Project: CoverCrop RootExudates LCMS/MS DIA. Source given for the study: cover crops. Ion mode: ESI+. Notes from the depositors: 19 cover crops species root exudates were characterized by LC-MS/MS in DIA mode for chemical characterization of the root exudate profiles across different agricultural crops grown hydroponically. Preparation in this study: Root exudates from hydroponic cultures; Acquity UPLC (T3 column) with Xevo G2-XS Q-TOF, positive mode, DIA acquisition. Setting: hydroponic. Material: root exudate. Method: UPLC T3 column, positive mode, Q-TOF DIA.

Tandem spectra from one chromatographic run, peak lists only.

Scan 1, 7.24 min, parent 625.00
84.9604 / 291
160.0763 / 779
201.0473 / 299
228.2692 / 499
279.0940 / 281
281.1008 / 420
286.2538 / 699
298.2538 / 622
299.1836 / 999
453.1737 / 555

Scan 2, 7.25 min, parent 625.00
160.0761 / 543
201.0472 / 227
228.2693 / 999
279.0940 / 257
281.1004 / 464
286.2535 / 594
298.2534 / 501
299.1831 / 717
367.1373 / 254
453.1734 / 674

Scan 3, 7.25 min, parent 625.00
160.0762 / 368
228.2691 / 999
281.1002 / 340
286.2535 / 367
298.2531 / 338
299.1840 / 350
353.2301 / 183
367.1368 / 183
453.1732 / 492
603.2776 / 165

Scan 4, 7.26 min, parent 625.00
160.0757 / 386
228.2690 / 999
242.2853 / 358
281.1001 / 273
286.2532 / 369
298.2536 / 348
299.1835 / 189
353.2297 / 265
453.1740 / 406
603.2796 / 341

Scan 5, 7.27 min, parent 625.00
160.0758 / 491
228.2691 / 999
242.2848 / 713
286.2535 / 491
298.2532 / 536
353.2303 / 337
405.2246 / 243
453.1730 / 309
511.1583 / 298
603.2787 / 545

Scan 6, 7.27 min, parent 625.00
160.0768 / 674
219.1877 / 336
228.2693 / 732
242.2852 / 999
286.2534 / 666
298.2537 / 635
353.2294 / 355
431.2600 / 381
511.1578 / 582
603.2784 / 544

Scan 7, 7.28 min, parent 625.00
160.0759 / 644
207.0661 / 384
219.1874 / 521
228.2687 / 399
242.2852 / 695
286.2532 / 723
298.2531 / 709
431.2607 / 487
495.1265 / 999
511.1577 / 751

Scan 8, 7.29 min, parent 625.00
160.0764 / 389
207.0666 / 188
219.1872 / 255
242.2849 / 174
286.2534 / 374
298.2532 / 356
431.2609 / 303
495.1271 / 999
496.1298 / 242
511.1587 / 386

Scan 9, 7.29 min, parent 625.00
160.0762 / 233
201.0467 / 123
219.1876 / 131
286.2538 / 265
298.2534 / 224
431.2603 / 210
495.1267 / 999
496.1305 / 229
505.3343 / 132
511.1581 / 236

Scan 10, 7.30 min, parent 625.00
160.0760 / 220
201.0473 / 105
207.0658 / 108
286.2535 / 245
298.2534 / 218
431.2609 / 218
495.1267 / 999
496.1299 / 230
505.3342 / 161
511.1581 / 183

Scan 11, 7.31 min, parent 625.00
160.0758 / 262
279.0942 / 134
286.2535 / 294
298.2535 / 285
431.2609 / 321
495.1268 / 999
496.1303 / 234
505.3340 / 271
511.1580 / 201
561.2681 / 184

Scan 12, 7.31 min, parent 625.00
160.0765 / 480
286.2533 / 497
298.2529 / 461
431.2614 / 606
495.1268 / 999
496.1299 / 226
505.3343 / 592
511.1582 / 254
561.2674 / 442
569.2009 / 220

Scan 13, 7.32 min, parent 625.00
160.0758 / 643
201.0476 / 300
207.0658 / 308
286.2535 / 674
298.2535 / 664
431.2611 / 954
495.1265 / 644
505.3345 / 999
561.2684 / 684
569.1999 / 324

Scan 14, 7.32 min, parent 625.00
160.0764 / 527
201.0467 / 265
207.0660 / 247
286.2532 / 535
298.2534 / 532
424.1734 / 397
431.2605 / 750
505.3346 / 999
561.2667 / 404
569.2003 / 326

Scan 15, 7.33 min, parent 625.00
160.0764 / 509
286.2539 / 457
298.2541 / 415
424.1736 / 476
431.2614 / 640
505.3354 / 999
506.3379 / 243
560.2492 / 226
561.2644 / 288
569.2006 / 378

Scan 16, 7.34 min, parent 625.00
160.0759 / 473
233.1539 / 223
286.2539 / 339
298.2534 / 374
424.1731 / 401
431.2611 / 539
505.3346 / 999
506.3386 / 230
560.2475 / 273
569.2005 / 432

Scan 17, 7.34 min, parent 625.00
160.0762 / 446
233.1542 / 631
286.2535 / 316
298.2532 / 317
431.2612 / 418
505.3346 / 999
506.3378 / 243
511.1586 / 245
560.2480 / 256
569.2004 / 436

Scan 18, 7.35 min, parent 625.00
160.0762 / 274
233.1542 / 999
265.1075 / 165
286.2532 / 187
298.2533 / 199
431.2601 / 219
505.3347 / 725
506.3377 / 165
511.1581 / 426
569.2001 / 262

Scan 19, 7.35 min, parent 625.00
149.0241 / 140
160.0762 / 154
207.0660 / 159
233.1542 / 999
234.1579 / 168
265.1081 / 194
505.3349 / 469
511.1580 / 845
512.1618 / 209
569.2000 / 146

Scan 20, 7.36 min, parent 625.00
149.0238 / 128
207.0659 / 156
233.1544 / 635
234.1578 / 105
265.1081 / 179
355.0822 / 124
471.1658 / 114
505.3352 / 260
511.1583 / 999
512.1621 / 261

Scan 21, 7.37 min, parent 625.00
149.0238 / 130
189.0556 / 112
207.0658 / 155
233.1542 / 381
265.1078 / 186
355.0814 / 137
471.1654 / 122
505.3348 / 186
511.1580 / 999
512.1613 / 268

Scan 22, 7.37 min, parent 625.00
149.0239 / 130
189.0553 / 106
207.0656 / 146
233.1543 / 219
265.1079 / 179
355.0814 / 138
471.1646 / 125
505.3346 / 174
511.1576 / 999
512.1611 / 267

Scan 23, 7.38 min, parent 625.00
149.0240 / 125
189.0556 / 98
207.0658 / 140
233.1547 / 125
265.1079 / 166
355.0824 / 129
471.1660 / 123
505.3352 / 203
511.1585 / 999
512.1616 / 260

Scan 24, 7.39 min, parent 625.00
149.0239 / 118
207.0659 / 143
256.0999 / 120
257.1069 / 116
265.1078 / 168
355.0820 / 114
471.1660 / 111
505.3349 / 292
511.1581 / 999
512.1614 / 242

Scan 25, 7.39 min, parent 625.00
149.0238 / 143
160.0759 / 133
207.0655 / 166
256.1002 / 299
257.1069 / 272
265.1076 / 194
298.2533 / 124
505.3348 / 512
511.1576 / 999
512.1610 / 243

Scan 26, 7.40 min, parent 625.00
149.0241 / 146
160.0763 / 142
207.0661 / 173
256.1002 / 283
257.1072 / 272
265.1082 / 201
298.2537 / 138
505.3354 / 479
511.1583 / 999
512.1618 / 253

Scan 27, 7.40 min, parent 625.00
149.0238 / 130
207.0657 / 146
256.1003 / 116
257.1071 / 122
265.1079 / 160
355.0819 / 122
471.1659 / 98
505.3344 / 247
511.1581 / 999
512.1617 / 258

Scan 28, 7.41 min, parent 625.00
149.0238 / 131
189.0552 / 102
207.0657 / 133
265.1074 / 151
297.0396 / 92
355.0816 / 133
471.1654 / 100
505.3340 / 131
511.1578 / 999
512.1611 / 257

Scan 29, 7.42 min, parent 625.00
149.0239 / 125
189.0551 / 101
207.0658 / 138
265.1074 / 144
297.0397 / 99
355.0817 / 144
471.1652 / 109
505.3345 / 86
511.1579 / 999
512.1615 / 265

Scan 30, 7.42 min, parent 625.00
149.0238 / 127
189.0556 / 98
207.0659 / 133
265.1080 / 143
297.0402 / 95
355.0822 / 141
471.1657 / 109
505.3348 / 68
511.1584 / 999
512.1617 / 269

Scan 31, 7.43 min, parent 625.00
149.0238 / 127
189.0555 / 92
207.0658 / 131
265.1079 / 139
297.0406 / 89
355.0815 / 131
413.1238 / 67
471.1658 / 105
511.1583 / 999
512.1616 / 262

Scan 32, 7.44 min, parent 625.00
149.0238 / 123
189.0554 / 86
207.0660 / 140
265.1078 / 133
297.0402 / 77
355.0822 / 124
471.1655 / 92
505.3341 / 71
511.1582 / 999
512.1619 / 253

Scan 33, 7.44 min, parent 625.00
149.0235 / 137
160.0763 / 115
189.0558 / 83
207.0658 / 164
265.1077 / 153
298.2539 / 109
355.0822 / 109
505.3344 / 86
511.1582 / 999
512.1618 / 252

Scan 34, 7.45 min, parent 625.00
84.9601 / 216
149.0242 / 169
160.0759 / 167
207.0663 / 186
265.1079 / 165
286.2542 / 115
298.2540 / 147
355.0821 / 112
511.1599 / 999
512.1630 / 251

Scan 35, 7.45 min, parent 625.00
149.0240 / 173
160.0758 / 152
207.0658 / 186
265.1080 / 154
286.2533 / 110
298.2532 / 136
300.2690 / 102
355.0816 / 116
511.1581 / 999
512.1614 / 245

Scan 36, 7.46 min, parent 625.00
149.0235 / 150
160.0757 / 140
207.0659 / 179
265.1080 / 150
277.1780 / 94
298.2534 / 123
300.2695 / 84
355.0821 / 126
511.1576 / 999
512.1612 / 254

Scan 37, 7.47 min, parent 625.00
149.0238 / 142
160.0763 / 131
207.0659 / 157
265.1082 / 159
277.1786 / 100
286.2534 / 85
298.2528 / 102
355.0817 / 131
511.1579 / 999
512.1614 / 243

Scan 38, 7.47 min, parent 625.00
149.0239 / 148
160.0760 / 145
189.0563 / 102
207.0660 / 166
265.1079 / 157
277.1784 / 136
298.2534 / 116
355.0819 / 134
511.1580 / 999
512.1616 / 250

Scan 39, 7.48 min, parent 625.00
149.0239 / 162
160.0763 / 188
207.0663 / 182
265.1077 / 179
277.1778 / 158
298.2539 / 163
300.2686 / 128
355.0829 / 150
511.1579 / 999
512.1616 / 252

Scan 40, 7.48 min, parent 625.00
149.0234 / 188
160.0764 / 350
207.0657 / 216
265.1081 / 213
277.1779 / 295
286.2532 / 218
298.2531 / 262
300.2690 / 235
511.1581 / 999
512.1616 / 252

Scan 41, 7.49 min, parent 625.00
160.0761 / 660
201.0474 / 401
207.0661 / 351
277.1785 / 453
279.0942 / 376
286.2540 / 362
298.2537 / 547
300.2691 / 555
363.2142 / 348
511.1581 / 999

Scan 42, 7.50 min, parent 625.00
160.0757 / 999
201.0474 / 550
277.1776 / 525
279.0943 / 583
286.2538 / 635
298.2537 / 817
300.2686 / 959
307.1888 / 611
363.2152 / 556
511.1592 / 656

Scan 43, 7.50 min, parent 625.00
84.9603 / 446
135.0804 / 439
160.0761 / 999
201.0469 / 565
279.0939 / 527
286.2534 / 618
298.2536 / 822
300.2694 / 877
307.1895 / 546
363.2148 / 494

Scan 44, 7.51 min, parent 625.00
84.9600 / 428
135.0809 / 879
160.0762 / 999
201.0467 / 555
279.0943 / 570
286.2534 / 542
298.2531 / 712
300.2689 / 811
307.1889 / 468
363.2143 / 477

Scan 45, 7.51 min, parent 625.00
84.9599 / 320
135.0811 / 999
160.0761 / 650
201.0474 / 395
279.0952 / 379
286.2536 / 361
298.2531 / 521
300.2693 / 594
307.1897 / 345
328.1529 / 638

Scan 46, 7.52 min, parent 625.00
84.9597 / 220
135.0808 / 999
160.0762 / 477
201.0470 / 284
279.0934 / 267
286.2534 / 249
298.2536 / 358
300.2694 / 493
328.1526 / 631
563.2853 / 268

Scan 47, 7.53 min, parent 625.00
135.0807 / 999
160.0761 / 457
201.0474 / 259
279.0941 / 269
286.2549 / 266
298.2534 / 337
300.2691 / 558
312.2704 / 223
328.1526 / 630
563.2834 / 302

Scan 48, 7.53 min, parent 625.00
135.0809 / 999
160.0761 / 619
201.0484 / 390
279.0946 / 382
286.2535 / 341
298.2542 / 437
300.2690 / 821
328.1528 / 642
335.2194 / 322
429.1904 / 310

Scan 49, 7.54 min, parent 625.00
135.0811 / 748
160.0762 / 795
201.0482 / 514
279.0941 / 451
286.2542 / 427
298.2542 / 544
300.2686 / 999
312.2700 / 485
328.1518 / 458
355.2455 / 462

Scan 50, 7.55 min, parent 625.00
135.0812 / 474
160.0763 / 974
201.0486 / 607
279.0946 / 508
286.2539 / 461
298.2545 / 649
300.2694 / 999
312.2691 / 622
355.2449 / 489
497.2708 / 555

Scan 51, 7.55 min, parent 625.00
84.9600 / 437
160.0762 / 999
201.0484 / 602
279.0942 / 518
286.2535 / 448
288.2692 / 520
298.2530 / 600
300.2693 / 960
312.2691 / 612
497.2710 / 623

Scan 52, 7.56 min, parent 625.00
84.9598 / 456
160.0758 / 960
201.0473 / 566
279.0938 / 523
286.2541 / 454
288.2695 / 591
298.2529 / 588
300.2694 / 999
312.2686 / 551
497.2714 / 534

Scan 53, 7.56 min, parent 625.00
160.0761 / 877
201.0478 / 605
279.0938 / 557
288.2697 / 534
298.2533 / 577
300.2688 / 999
306.2915 / 662
312.2692 / 543
382.1645 / 583
399.1997 / 627

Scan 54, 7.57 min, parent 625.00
160.0763 / 677
201.0477 / 371
279.0948 / 395
288.2698 / 324
298.2540 / 416
300.2693 / 728
306.2912 / 999
312.2687 / 340
382.1626 / 524
399.2001 / 654

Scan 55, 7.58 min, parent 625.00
160.0764 / 524
201.0471 / 350
279.0945 / 359
298.2536 / 308
300.2689 / 719
306.2910 / 999
335.2189 / 305
349.1989 / 288
382.1635 / 462
399.2000 / 649

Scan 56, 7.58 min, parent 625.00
160.0765 / 579
201.0480 / 334
279.0946 / 333
298.2543 / 342
300.2694 / 999
306.2913 / 999
335.2196 / 320
349.1981 / 351
382.1641 / 387
399.2004 / 618

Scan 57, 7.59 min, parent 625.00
84.9602 / 258
160.0763 / 503
201.0472 / 283
279.0947 / 268
298.2539 / 299
300.2693 / 999
306.2908 / 514
312.2695 / 290
349.1987 / 307
399.1999 / 348

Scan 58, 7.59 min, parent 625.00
84.9603 / 269
160.0765 / 566
201.0472 / 343
259.0876 / 245
279.0940 / 299
298.2537 / 283
300.2691 / 999
312.2692 / 295
335.2199 / 289
349.1985 / 314

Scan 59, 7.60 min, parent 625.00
84.9603 / 267
160.0761 / 633
201.0472 / 333
243.0928 / 313
279.0941 / 325
298.2539 / 295
300.2695 / 999
312.2692 / 354
335.2190 / 304
349.1999 / 247

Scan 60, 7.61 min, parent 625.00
84.9602 / 418
160.0759 / 815
201.0469 / 449
243.0930 / 459
257.1069 / 345
279.0938 / 462
298.2531 / 378
300.2689 / 999
312.2690 / 471
335.2185 / 355

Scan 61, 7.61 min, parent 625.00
84.9599 / 436
123.0810 / 395
160.0763 / 945
201.0476 / 502
243.0923 / 433
257.1069 / 406
279.0942 / 531
298.2531 / 420
300.2695 / 999
312.2688 / 576

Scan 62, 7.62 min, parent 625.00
84.9604 / 454
123.0804 / 374
160.0763 / 999
201.0478 / 564
243.0934 / 351
279.0941 / 561
298.2533 / 459
300.2692 / 879
312.2687 / 607
335.2197 / 384

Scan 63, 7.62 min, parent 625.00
84.9603 / 999
91.0541 / 350
123.0813 / 322
160.0761 / 722
201.0475 / 356
279.0948 / 375
298.2538 / 319
300.2699 / 611
312.2695 / 403
335.2188 / 322

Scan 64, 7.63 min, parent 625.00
84.9600 / 999
91.0549 / 358
123.0818 / 312
160.0766 / 733
201.0485 / 391
279.0957 / 447
298.2560 / 328
300.2704 / 654
312.2709 / 417
335.2195 / 430

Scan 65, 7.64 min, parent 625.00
84.9603 / 496
160.0759 / 999
201.0475 / 589
279.0939 / 575
298.2534 / 442
300.2689 / 942
312.2689 / 679
335.2186 / 714
351.2038 / 527
611.3038 / 711

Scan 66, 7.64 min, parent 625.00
84.9604 / 473
160.0763 / 891
201.0477 / 566
279.0940 / 532
300.2684 / 839
312.2696 / 672
333.2033 / 468
335.2187 / 615
607.3774 / 447
611.3035 / 999

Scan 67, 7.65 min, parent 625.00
135.0810 / 407
160.0763 / 851
201.0471 / 489
279.0943 / 540
300.2691 / 899
312.2690 / 637
333.2027 / 474
335.2193 / 546
607.3792 / 696
611.3035 / 999

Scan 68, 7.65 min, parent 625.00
84.9603 / 493
160.0762 / 881
201.0471 / 519
279.0945 / 569
300.2690 / 999
312.2694 / 648
333.2036 / 624
335.2188 / 638
607.3796 / 914
611.3048 / 812

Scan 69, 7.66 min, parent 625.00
84.9603 / 476
160.0757 / 892
201.0471 / 539
279.0933 / 458
300.2689 / 999
312.2682 / 693
333.2038 / 615
335.2192 / 712
607.3807 / 825
611.3038 / 508

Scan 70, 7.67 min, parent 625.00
84.9602 / 497
160.0761 / 968
201.0476 / 554
279.0941 / 569
300.2690 / 999
312.2689 / 683
333.2029 / 588
335.2190 / 759
453.1896 / 415
607.3787 / 592

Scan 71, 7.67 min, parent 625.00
84.9602 / 474
160.0760 / 929
201.0465 / 627
207.0659 / 407
279.0940 / 592
300.2695 / 999
312.2694 / 700
333.2032 / 598
335.2195 / 725
607.3787 / 456

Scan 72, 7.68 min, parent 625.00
84.9599 / 515
123.0806 / 411
160.0762 / 988
201.0472 / 646
279.0945 / 631
300.2691 / 999
312.2693 / 712
333.2029 / 464
335.2192 / 703
375.2170 / 400

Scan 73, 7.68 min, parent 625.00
84.9602 / 522
160.0758 / 934
201.0468 / 580
279.0948 / 570
300.2695 / 999
312.2691 / 702
335.2186 / 656
375.2199 / 509
387.2334 / 477
399.2000 / 614

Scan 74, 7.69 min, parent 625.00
84.9603 / 417
160.0758 / 879
201.0464 / 465
279.0945 / 450
300.2683 / 787
312.2689 / 597
335.2188 / 482
375.2214 / 529
387.2333 / 438
399.1998 / 999

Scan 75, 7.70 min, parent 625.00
84.9597 / 236
160.0758 / 517
201.0474 / 268
279.0937 / 283
300.2694 / 465
312.2686 / 333
329.1367 / 263
335.2195 / 248
375.2217 / 320
399.1990 / 999

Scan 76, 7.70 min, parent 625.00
84.9600 / 148
160.0762 / 375
201.0477 / 216
279.0951 / 219
300.2691 / 330
312.2687 / 245
329.1366 / 443
375.2202 / 195
399.1991 / 999
400.2026 / 174

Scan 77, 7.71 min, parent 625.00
105.0336 / 172
160.0759 / 320
201.0471 / 177
279.0948 / 183
300.2691 / 316
312.2686 / 220
329.1361 / 769
399.1993 / 999
400.2028 / 171
435.2371 / 176

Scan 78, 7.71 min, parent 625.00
105.0341 / 244
160.0763 / 263
201.0481 / 152
279.0950 / 158
300.2690 / 280
312.2695 / 193
329.1366 / 999
330.1399 / 184
399.1999 / 777
435.2384 / 165

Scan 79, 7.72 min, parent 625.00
105.0340 / 220
160.0762 / 216
201.0479 / 139
279.0948 / 124
300.2691 / 240
312.2695 / 180
323.1477 / 155
329.1370 / 999
330.1401 / 170
399.1999 / 536

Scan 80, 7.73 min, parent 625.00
105.0340 / 229
160.0761 / 247
201.0475 / 150
300.2690 / 263
312.2691 / 198
323.1469 / 225
329.1364 / 999
330.1399 / 175
398.2411 / 150
399.1995 / 660

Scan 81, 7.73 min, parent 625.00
105.0336 / 195
160.0760 / 243
279.0935 / 155
300.2686 / 248
312.2689 / 200
323.1467 / 240
329.1364 / 794
398.2409 / 155
399.1996 / 999
400.2034 / 174

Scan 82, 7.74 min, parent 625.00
105.0336 / 85
160.0759 / 159
279.0940 / 90
300.2687 / 161
312.2685 / 127
323.1472 / 123
329.1369 / 345
398.2422 / 87
399.1993 / 999
400.2025 / 186

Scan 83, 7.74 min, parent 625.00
160.0759 / 119
201.0468 / 80
279.0939 / 67
300.2690 / 126
312.2687 / 99
323.1470 / 77
329.1372 / 151
399.1993 / 999
400.2032 / 180
569.2000 / 88

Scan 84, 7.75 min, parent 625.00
160.0761 / 119
201.0476 / 77
279.0942 / 86
300.2689 / 120
312.2689 / 104
329.1361 / 77
399.1992 / 999
400.2035 / 188
435.2633 / 72
569.1993 / 114

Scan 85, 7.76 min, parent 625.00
160.0759 / 162
219.1752 / 88
279.0939 / 95
300.2686 / 146
312.2688 / 112
355.2445 / 133
377.2287 / 96
399.1991 / 999
400.2030 / 189
569.1999 / 183

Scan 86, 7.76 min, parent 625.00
160.0761 / 223
219.1740 / 172
300.2686 / 215
302.3038 / 260
312.2694 / 185
355.2444 / 205
377.2276 / 166
399.1993 / 999
400.2029 / 188
569.1995 / 262

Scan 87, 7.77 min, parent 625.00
160.0759 / 356
201.0467 / 233
219.1748 / 269
300.2695 / 325
302.3047 / 649
312.2688 / 277
327.1421 / 247
355.2453 / 264
399.1994 / 999
569.1993 / 363

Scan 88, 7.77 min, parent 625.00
160.0758 / 448
201.0475 / 332
279.0932 / 312
300.2689 / 455
302.3050 / 851
312.2686 / 362
327.1414 / 358
399.2000 / 999
431.2587 / 353
569.1996 / 386

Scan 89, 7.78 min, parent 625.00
160.0762 / 594
201.0470 / 436
279.0949 / 406
300.2690 / 580
302.3039 / 847
312.2684 / 495
327.1421 / 488
399.2001 / 999
431.2595 / 506
569.2009 / 412

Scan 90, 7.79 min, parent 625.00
160.0760 / 835
201.0473 / 557
279.0946 / 641
300.2690 / 872
302.3035 / 684
312.2690 / 716
327.1418 / 563
335.2204 / 592
399.1998 / 999
431.2575 / 576

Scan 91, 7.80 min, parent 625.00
84.9600 / 540
160.0759 / 929
201.0478 / 615
279.0940 / 679
300.2688 / 934
312.2689 / 764
327.1422 / 766
335.2195 / 629
399.1999 / 999
423.2003 / 441

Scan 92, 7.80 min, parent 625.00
84.9599 / 441
160.0761 / 792
201.0475 / 504
300.2688 / 793
312.2693 / 636
327.1413 / 623
329.1370 / 549
335.2200 / 456
399.1986 / 999
539.2103 / 718

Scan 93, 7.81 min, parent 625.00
160.0761 / 501
201.0469 / 299
279.0943 / 312
300.2692 / 456
312.2690 / 406
327.1420 / 434
329.1372 / 408
399.1991 / 737
539.2101 / 999
569.1984 / 294

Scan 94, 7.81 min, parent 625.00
160.0764 / 282
281.1007 / 268
300.2695 / 290
312.2691 / 225
329.1376 / 203
367.1368 / 227
399.1999 / 426
539.2108 / 999
540.2147 / 242
569.1998 / 226

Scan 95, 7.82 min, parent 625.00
160.0765 / 273
281.1002 / 260
289.1139 / 241
300.2690 / 238
367.1368 / 229
399.1992 / 279
453.1742 / 184
539.2101 / 999
540.2141 / 233
569.1985 / 198

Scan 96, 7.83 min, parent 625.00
160.0759 / 344
281.1003 / 252
289.1135 / 494
295.1323 / 292
300.2684 / 263
312.2690 / 232
367.1362 / 249
539.2104 / 999
540.2151 / 253
569.1981 / 248

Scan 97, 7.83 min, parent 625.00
160.0761 / 510
201.0471 / 343
207.0662 / 275
279.0946 / 361
289.1143 / 999
295.1319 / 635
300.2686 / 423
312.2686 / 384
539.2106 / 952
569.1976 / 277

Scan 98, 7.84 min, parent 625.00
160.0763 / 493
201.0469 / 348
279.0943 / 331
289.1151 / 999
295.1326 / 601
300.2692 / 389
312.2696 / 360
314.2841 / 264
539.2098 / 388
567.2755 / 322

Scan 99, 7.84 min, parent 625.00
160.0757 / 524
201.0469 / 348
279.0940 / 357
289.1147 / 999
295.1314 / 649
300.2689 / 417
312.2687 / 356
314.2845 / 324
567.2733 / 339
609.1572 / 320

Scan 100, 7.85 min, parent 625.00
160.0766 / 607
201.0469 / 371
279.0944 / 377
289.1155 / 999
295.1322 / 651
300.2694 / 426
312.2693 / 410
314.2851 / 359
475.2852 / 398
609.1581 / 456
